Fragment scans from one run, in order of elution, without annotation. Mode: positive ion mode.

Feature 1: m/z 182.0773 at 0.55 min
- MAIN PEAKS, >15%: 123.0434 / 136.0746 / 147.0434 / 159.9678 / 165.0542 / 182.0802
- OTHER PEAKS, <15%: 81.0692 / 90.9523 / 91.0551 / 97.9673 / 119.0473 / 121.0641 / 121.1014 / 124.0457 / 128.0257 / 131.9753 / 137.0777 / 141.9561 / 149.0049 / 157.9671 / 158.9711 / 166.0587

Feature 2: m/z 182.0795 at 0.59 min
- MAIN PEAKS, >15%: 119.0479 / 123.0450 / 136.0749 / 159.9678 / 165.0542 / 182.0802
- OTHER PEAKS, <15%: 95.0476 / 97.9668 / 103.0363 / 119.0683 / 137.0790 / 141.9580 / 146.9404 / 147.0435 / 153.0601 / 158.9769 / 161.9737 / 166.0550

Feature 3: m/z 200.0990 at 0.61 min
- MAIN PEAKS, >15%: 182.0932 / 200.1013
- OTHER PEAKS, <15%: 102.0872 / 136.0818 / 155.9721 / 170.9604 / 173.0589 / 176.9664 / 181.0953 / 182.0474

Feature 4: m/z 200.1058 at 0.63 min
- MAIN PEAKS, >15%: 113.9821 / 153.9572 / 176.9986 / 182.0919 / 183.0941
- OTHER PEAKS, <15%: 113.0319 / 114.0695 / 116.9309 / 141.0520 / 158.9627 / 176.9613

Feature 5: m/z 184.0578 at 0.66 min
- MAIN PEAKS, >15%: 97.9680 / 113.9619 / 141.9566 / 159.9669 / 166.0493 / 184.0588
- OTHER PEAKS, <15%: 98.9728 / 116.9672 / 120.0271 / 127.0142 / 131.9761 / 133.9589 / 137.0773 / 143.9563 / 147.0944 / 148.0382 / 148.0532 / 155.9779 / 158.9787 / 159.0327 / 164.9686 / 167.0565

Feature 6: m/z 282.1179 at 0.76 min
- MAIN PEAKS, >15%: 150.0772 / 152.0550 / 254.0403 / 282.1166
- OTHER PEAKS, <15%: 89.0623 / 97.0999 / 100.0786 / 120.0748 / 140.0325 / 150.0496 / 189.0074 / 197.0396 / 201.0808 / 213.9713 / 224.8989 / 237.1310 / 247.0858 / 257.9768 / 259.9996 / 265.2325 / 267.1447 / 275.1611

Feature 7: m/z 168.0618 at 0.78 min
- MAIN PEAKS, >15%: 84.9592 / 89.0603 / 151.0950
- OTHER PEAKS, <15%: 102.9693 / 107.0677 / 123.0043 / 125.0939 / 125.9872 / 143.9950 / 152.0722 / 162.0052 / 168.0586

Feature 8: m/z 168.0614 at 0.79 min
- MAIN PEAKS, >15%: 84.9601 / 89.0582 / 151.0962 / 168.0636
- OTHER PEAKS, <15%: 79.0552 / 124.0319 / 125.9619 / 125.9862 / 126.1021 / 140.0319 / 144.0009 / 152.0989 / 162.0007

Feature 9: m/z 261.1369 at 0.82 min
- MAIN PEAKS, >15%: 86.0977 / 129.0894 / 135.1172 / 139.8881 / 178.9784 / 194.0647 / 201.9915 / 216.0533 / 217.9832 / 242.9421 / 244.1349

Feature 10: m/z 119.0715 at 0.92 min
- MAIN PEAKS, >15%: 87.0784 / 96.9973

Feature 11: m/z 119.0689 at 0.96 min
- MAIN PEAKS, >15%: 78.9831 / 96.9829

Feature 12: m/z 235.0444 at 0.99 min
- MAIN PEAKS, >15%: 145.0169 / 163.0262 / 189.0413 / 207.0542
- OTHER PEAKS, <15%: 100.9801 / 106.0494 / 142.9684 / 143.0731 / 164.9509 / 170.0826 / 184.9233 / 190.0458 / 191.0456 / 193.1587 / 205.0358 / 208.0598 / 212.1079 / 212.9515 / 225.0636

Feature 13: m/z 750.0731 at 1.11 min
- MAIN PEAKS, >15%: 129.0506 / 705.9745
- OTHER PEAKS, <15%: 128.1198 / 129.1095 / 361.9070 / 367.0601 / 371.8979 / 379.9805 / 392.0197 / 454.4076 / 494.9961 / 504.9764 / 506.0494 / 566.4645 / 591.4653 / 617.9485 / 620.4277 / 622.0193 / 644.0355 / 658.7088 / 675.0718 / 729.8514

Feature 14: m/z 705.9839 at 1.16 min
- MAIN PEAKS, >15%: 602.0158 / 644.0177 / 645.0073 / 705.9836
- OTHER PEAKS, <15%: 84.0808 / 128.9651 / 194.9771 / 314.8490 / 323.0840 / 332.9390 / 333.9481 / 336.9414 / 371.9692 / 398.0439 / 463.4600 / 499.9890 / 525.5450 / 535.9454 / 539.5608 / 541.0132 / 556.7345 / 617.8799

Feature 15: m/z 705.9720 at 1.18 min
- MAIN PEAKS, >15%: 602.0232 / 644.0100 / 705.9815
- OTHER PEAKS, <15%: 84.9598 / 120.0797 / 207.9618 / 252.9318 / 265.9228 / 375.9594 / 376.0824 / 413.9199 / 475.5393 / 492.1029 / 505.7230 / 544.9597 / 580.4722 / 580.8874 / 583.0285 / 644.0704 / 645.0173 / 647.0171 / 685.9789

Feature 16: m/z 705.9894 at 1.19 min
- MAIN PEAKS, >15%: 602.0234 / 644.0060 / 645.0243 / 705.9809
- OTHER PEAKS, <15%: 84.0805 / 84.9610 / 270.0011 / 281.2340 / 290.9302 / 296.9416 / 373.0576 / 373.0971 / 385.9915 / 428.9999 / 446.9969 / 449.2077 / 532.9832 / 540.0026 / 545.2137 / 545.8953 / 647.0585 / 668.9328

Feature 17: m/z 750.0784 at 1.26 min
- MAIN PEAKS, >15%: 129.0503 / 705.9932
- OTHER PEAKS, <15%: 205.0097 / 269.9981 / 319.1827 / 378.8650 / 400.0708 / 415.9850 / 424.9823 / 453.9820 / 458.5135 / 489.9559 / 549.3572 / 552.9094 / 566.0308 / 602.0113 / 622.0237 / 624.6255 / 661.5355 / 704.8044 / 729.9615 / 746.9998

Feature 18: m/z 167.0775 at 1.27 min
- MAIN PEAKS, >15%: 120.0800 / 121.0824
- OTHER PEAKS, <15%: 84.9591 / 103.0537 / 149.0600

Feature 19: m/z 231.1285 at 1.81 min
- MAIN PEAKS, >15%: 84.0810 / 126.0908 / 189.1201 / 192.0409 / 213.1216
- OTHER PEAKS, <15%: 127.0961 / 129.1031 / 130.0889 / 132.0962 / 143.0119 / 150.0618 / 163.0256 / 171.1145 / 179.1127 / 185.1328 / 189.0385 / 190.0633 / 190.9598 / 211.9140 / 222.0920 / 223.0536 / 231.1314

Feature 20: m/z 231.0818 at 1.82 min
- MAIN PEAKS, >15%: 126.0919 / 130.0830 / 189.1188 / 231.0808
- OTHER PEAKS, <15%: 84.0704 / 97.0758 / 129.1041 / 132.0965 / 143.1145 / 170.9132 / 174.0043 / 185.0896 / 187.1206 / 188.1647 / 190.1255 / 194.9410 / 199.0267 / 212.8703 / 213.1179 / 214.1320 / 220.0351 / 224.9341

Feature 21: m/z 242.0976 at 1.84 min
- MAIN PEAKS, >15%: 242.0998
- OTHER PEAKS, <15%: 97.0292 / 138.1276 / 151.0569 / 154.9991 / 162.0508 / 172.0748 / 179.0885 / 198.0754 / 199.1037 / 200.9874 / 205.0515 / 207.0709 / 217.9568 / 220.9397 / 223.1755 / 225.0939

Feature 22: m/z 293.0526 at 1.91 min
- MAIN PEAKS, >15%: 133.0154 / 159.0305 / 247.0492 / 265.0584 / 266.0613
- OTHER PEAKS, <15%: 120.0820 / 145.0174 / 147.0793 / 158.0918 / 160.0335 / 162.0581 / 189.0390 / 203.0643 / 226.0458 / 239.1237 / 245.0378 / 248.0505 / 265.1092 / 269.0140 / 275.1095 / 291.2289 / 293.0512

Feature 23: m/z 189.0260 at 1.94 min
- MAIN PEAKS, >15%: 113.0583 / 147.0559 / 189.0270
- OTHER PEAKS, <15%: 86.1026 / 90.0933 / 126.0240 / 130.0669 / 138.9800 / 141.9490 / 149.9554 / 153.0553 / 157.0089 / 163.0928 / 163.9438 / 170.0605

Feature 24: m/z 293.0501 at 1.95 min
- MAIN PEAKS, >15%: 247.0547 / 265.0593
- OTHER PEAKS, <15%: 100.0763 / 115.0084 / 128.0664 / 151.0267 / 159.0295 / 160.9984 / 163.0267 / 167.0783 / 177.0412 / 203.0604 / 205.8107 / 222.0723 / 227.0253 / 239.0684 / 241.0107 / 249.0548 / 268.0739 / 275.0514 / 283.1082 / 293.0534

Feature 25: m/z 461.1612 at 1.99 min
- MAIN PEAKS, >15%: 189.0293 / 253.0654
- OTHER PEAKS, <15%: 103.0383 / 194.0441 / 208.1055 / 217.0767 / 228.1342 / 254.0752 / 256.1255 / 268.0679 / 274.0274 / 284.1020 / 288.2004 / 300.0878 / 313.1240 / 341.2492 / 357.1559 / 361.0110 / 367.1874 / 380.0178 / 427.1391 / 458.1320

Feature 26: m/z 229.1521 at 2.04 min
- MAIN PEAKS, >15%: 116.0791 / 129.1036 / 163.9370 / 168.0760 / 182.0907 / 186.9566 / 191.0261 / 204.9685 / 225.1248 / 229.1533

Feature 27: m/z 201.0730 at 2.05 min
- MAIN PEAKS, >15%: 128.9513 / 201.0707
- OTHER PEAKS, <15%: 99.0894 / 102.9506 / 114.9693 / 119.0153 / 150.9563 / 155.9747 / 158.9601 / 160.0450 / 166.0934 / 174.0573 / 182.0981 / 188.0995 / 195.9849

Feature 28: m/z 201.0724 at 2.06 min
- MAIN PEAKS, >15%: 158.9613 / 201.0743
- OTHER PEAKS, <15%: 86.0976 / 95.0111 / 102.0553 / 111.0572 / 114.9667 / 117.9369 / 119.0156 / 125.0404 / 128.9485 / 129.1002 / 142.0676 / 146.9625 / 156.0999 / 159.9426 / 164.0493 / 176.9763 / 182.1486 / 183.0769 / 194.9465

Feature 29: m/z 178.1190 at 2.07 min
- MAIN PEAKS, >15%: 178.1211
- OTHER PEAKS, <15%: 119.0480 / 135.0932 / 138.0257 / 155.9743 / 161.0098

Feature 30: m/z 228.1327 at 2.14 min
- MAIN PEAKS, >15%: 138.1044 / 163.9426 / 182.0930 / 228.1342
- OTHER PEAKS, <15%: 114.0875 / 116.0660 / 119.1095 / 141.9597 / 142.9634 / 145.9319 / 152.0645 / 181.1333 / 181.9236 / 190.9794 / 204.9656 / 209.0546 / 210.1286 / 211.0905 / 223.9031

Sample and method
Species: Homo sapiens
Instrument: maXis impact HD
Method: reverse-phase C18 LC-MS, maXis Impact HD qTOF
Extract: 90% ethanol-water
Material: stool (fecal swab)
Study: American Gut Phase 1 - Metabolomics
